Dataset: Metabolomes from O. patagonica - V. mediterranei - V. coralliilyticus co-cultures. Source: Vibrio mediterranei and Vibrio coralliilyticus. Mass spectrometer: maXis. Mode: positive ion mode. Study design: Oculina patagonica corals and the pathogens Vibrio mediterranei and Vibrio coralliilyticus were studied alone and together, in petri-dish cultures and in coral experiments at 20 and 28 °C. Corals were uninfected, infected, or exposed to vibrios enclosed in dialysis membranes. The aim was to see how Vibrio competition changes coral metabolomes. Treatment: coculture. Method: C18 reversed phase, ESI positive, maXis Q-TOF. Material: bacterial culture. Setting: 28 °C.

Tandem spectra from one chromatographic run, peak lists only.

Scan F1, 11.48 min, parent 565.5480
282.289: 100
310.317: 57
299.292: 41
309.340: 35
226.938: 23
311.312: 22
283.286: 17
158.958: 17
441.869: 16
327.333: 16
441.794: 14
497.027: 13
327.401: 12
358.956: 12
430.027: 12
363.033: 11
562.319: 11
345.175: 11
301.186: 11
246.921: 10
284.284: 10
475.215: 10

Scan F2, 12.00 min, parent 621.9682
270.003: 100
300.125: 89
619.342: 82
619.755: 79
158.960: 77
394.028: 76
242.933: 75
433.955: 74
601.988: 74
310.012: 73
141.092: 70
213.966: 69
558.956: 67
278.977: 61
538.989: 61
200.957: 58
477.986: 58
539.985: 58
175.021: 58
197.001: 58
352.944: 58
164.035: 57

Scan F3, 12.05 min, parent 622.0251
478.018: 100
557.980: 91
619.278: 71
539.962: 70
540.050: 70
246.061: 62
417.008: 60
233.110: 59
352.007: 57
177.030: 55
270.012: 55
216.898: 54
460.082: 54
174.936: 53
584.063: 52
166.962: 48
331.992: 48
333.957: 47
414.035: 47
479.025: 47
343.303: 46
337.945: 46

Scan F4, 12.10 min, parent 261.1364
161.114: 100
259.122: 97
173.071: 93
215.888: 75

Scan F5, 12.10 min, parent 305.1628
305.163: 100
217.153: 17
303.184: 14
129.037: 14
129.109: 12
239.032: 11
252.023: 11
170.985: 11

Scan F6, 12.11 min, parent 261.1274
138.107: 100
186.049: 76
245.176: 71
144.948: 51
213.012: 34
202.145: 32

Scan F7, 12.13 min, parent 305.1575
305.161: 100
303.165: 8
233.890: 8
163.012: 5
275.157: 2

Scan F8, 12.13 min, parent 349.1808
130.925: 100
117.966: 45
234.985: 35

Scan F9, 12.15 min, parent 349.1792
349.178: 100
347.202: 15
197.910: 10
347.123: 10
212.087: 8
209.991: 7
345.713: 5

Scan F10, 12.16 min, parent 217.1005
109.059: 100
162.110: 84
108.066: 79

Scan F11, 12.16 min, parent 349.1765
219.076: 100
180.969: 93
133.976: 83
214.009: 80
263.017: 70
173.074: 69
190.048: 69
287.122: 59
133.141: 41
184.904: 31

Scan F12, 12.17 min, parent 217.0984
162.079: 100
201.093: 100
158.086: 80
176.096: 64
134.075: 59
151.938: 54
175.071: 40

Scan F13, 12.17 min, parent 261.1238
261.121: 100
120.092: 2
192.959: 2
179.090: 2
259.238: 1
259.097: 1
180.107: 1
199.136: 1

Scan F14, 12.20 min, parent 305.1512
305.151: 100
122.015: 7
184.892: 5
222.988: 5
198.094: 4
219.115: 3
187.134: 2

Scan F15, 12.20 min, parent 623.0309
539.977: 100
413.951: 33
477.966: 24
540.975: 22
557.996: 19
478.011: 18
540.106: 18
393.944: 17
621.359: 15
476.936: 14
396.002: 14
475.964: 14
477.900: 14
416.932: 14
559.982: 14
125.984: 13
140.926: 13
311.966: 12
168.036: 12
148.973: 12
290.009: 11
415.958: 11

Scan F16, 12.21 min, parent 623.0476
623.051: 100
540.025: 95
539.940: 70
478.016: 68
558.008: 60
477.997: 54
331.974: 44
477.958: 42
557.958: 37
456.047: 34
393.993: 33
541.050: 31
456.012: 27
475.998: 26
289.958: 26
455.974: 26
351.961: 24
393.929: 24
541.011: 24
415.999: 22
290.005: 21
413.914: 21

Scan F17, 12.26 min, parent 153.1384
153.142: 100
96.079: 22
109.075: 18
122.096: 18
137.094: 17
97.082: 17
123.078: 17
134.107: 16
95.076: 14
136.069: 14
111.090: 14
136.104: 14
108.074: 13
109.021: 11
151.110: 11
151.129: 10
120.077: 10
127.050: 9
125.113: 8

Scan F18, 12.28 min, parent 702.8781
226.951: 100
158.962: 24
362.926: 12
430.928: 7
227.957: 7
362.967: 4
294.950: 4
228.958: 4
246.111: 3
430.848: 2
667.168: 2
498.872: 2
287.002: 2
498.919: 2
363.937: 2
336.916: 2
159.971: 2
217.092: 2
378.804: 2
298.028: 2
426.873: 2
295.046: 2

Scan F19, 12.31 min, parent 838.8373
226.947: 100
362.921: 21
226.984: 12
432.880: 11
158.968: 10
243.942: 10
566.739: 9
430.932: 8
430.994: 8
708.859: 8
497.847: 8
359.930: 8
498.880: 7
354.869: 7
321.098: 7
336.906: 7
548.828: 7
140.061: 7
641.813: 6
695.789: 6
359.827: 6
158.951: 6

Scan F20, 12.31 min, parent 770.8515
226.951: 100
430.909: 26
362.923: 20
232.981: 18
502.832: 18
158.968: 17
748.098: 17
408.834: 15
346.932: 15
307.962: 13
249.938: 12
446.808: 12
637.763: 12
640.735: 12
565.092: 12
301.899: 11
583.845: 11
609.058: 11
643.836: 10
362.956: 10
431.894: 10
769.249: 10

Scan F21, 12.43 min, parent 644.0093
188.869: 100
366.376: 80
338.850: 73
364.172: 73
186.933: 71
528.967: 71
218.116: 71
101.080: 70
432.376: 68
188.904: 67
385.756: 67
284.166: 65
585.005: 65
230.896: 63
507.839: 63
206.896: 61
113.880: 60
425.010: 60
312.962: 59
196.842: 58
321.170: 57
394.892: 57

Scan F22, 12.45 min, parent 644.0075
644.011: 100
232.883: 15
110.068: 14
507.027: 14
143.997: 12
380.184: 12
424.788: 12
512.728: 12
509.126: 12
407.807: 11
428.215: 11
567.443: 11
214.918: 11
450.965: 11
531.853: 11
266.120: 10
526.722: 10
315.951: 10
440.978: 10
323.171: 9
354.158: 9
558.698: 9

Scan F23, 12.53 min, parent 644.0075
644.001: 100
310.903: 21
602.047: 17
347.799: 16
296.919: 16
601.730: 16
202.905: 15
416.020: 15
210.942: 15
518.207: 14
561.345: 14
341.164: 14
474.798: 14
594.734: 14
204.894: 14
212.946: 14
327.011: 14
232.928: 13
228.842: 13
230.882: 13
316.824: 12
364.747: 12

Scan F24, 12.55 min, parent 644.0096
644.013: 100
214.913: 20
230.899: 17
248.906: 16
622.328: 14
246.847: 13
407.846: 11
542.684: 10
401.792: 9
318.795: 9
602.913: 9
501.260: 9
397.759: 8
514.714: 8
308.936: 8
380.016: 8
488.287: 8
603.095: 8
358.755: 7
333.014: 7
264.877: 7
308.842: 7

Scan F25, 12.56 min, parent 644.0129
644.013: 100
230.886: 24
246.855: 24
214.915: 23
302.831: 22
232.931: 19
140.910: 15
112.029: 15
390.806: 15
639.977: 15
469.690: 15
462.250: 14
178.891: 14
580.594: 14
248.897: 14
452.995: 13
274.834: 13
450.786: 13
601.926: 12
524.388: 12
352.976: 12
570.969: 12

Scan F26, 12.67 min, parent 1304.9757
701.938: 100
701.990: 65
703.934: 31
703.976: 25
711.915: 25
703.849: 17
701.857: 17
711.997: 17
704.022: 16
683.905: 16
248.904: 15
701.814: 15
622.709: 14
711.867: 14
713.992: 14
702.914: 14
713.911: 14
703.007: 13
685.909: 13
621.962: 12
685.005: 12
705.030: 12

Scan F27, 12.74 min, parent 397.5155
133.966: 100
115.956: 73
164.913: 22
373.981: 21
314.358: 21
115.933: 21
277.960: 19
307.988: 19
315.960: 18
235.011: 18
331.190: 18
336.938: 18
217.910: 18
306.975: 17
280.853: 17
317.000: 17
256.972: 17
113.967: 16
297.994: 16
116.965: 15
259.893: 15
307.869: 15

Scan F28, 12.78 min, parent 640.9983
602.065: 100
602.014: 84
545.819: 74
494.323: 68
547.121: 67
153.947: 65
448.786: 62
564.797: 60
581.209: 57
569.623: 55
214.902: 54
454.838: 53
623.022: 53
498.387: 51
602.980: 50
622.082: 50
477.225: 47
209.973: 41
332.924: 41
641.002: 41
470.770: 40
601.956: 38

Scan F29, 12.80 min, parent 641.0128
540.086: 100
260.862: 76
332.111: 74
520.799: 70
602.045: 64
641.019: 64
492.078: 60
376.868: 60
435.002: 59
329.981: 54
288.913: 54
311.139: 50
320.837: 49
468.733: 48
535.324: 46
310.938: 45
444.168: 45
601.997: 44
333.981: 42
526.621: 42
508.838: 36
582.635: 32

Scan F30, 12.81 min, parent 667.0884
622.046: 100
621.929: 13
623.071: 11
623.025: 10
539.995: 8
621.867: 7
477.999: 5
558.016: 5
623.164: 3
395.967: 3
541.021: 3
458.009: 3
393.982: 3
622.845: 2
415.996: 2
540.110: 2
602.049: 2
331.957: 2
624.089: 2
290.040: 2
624.055: 2
447.734: 2
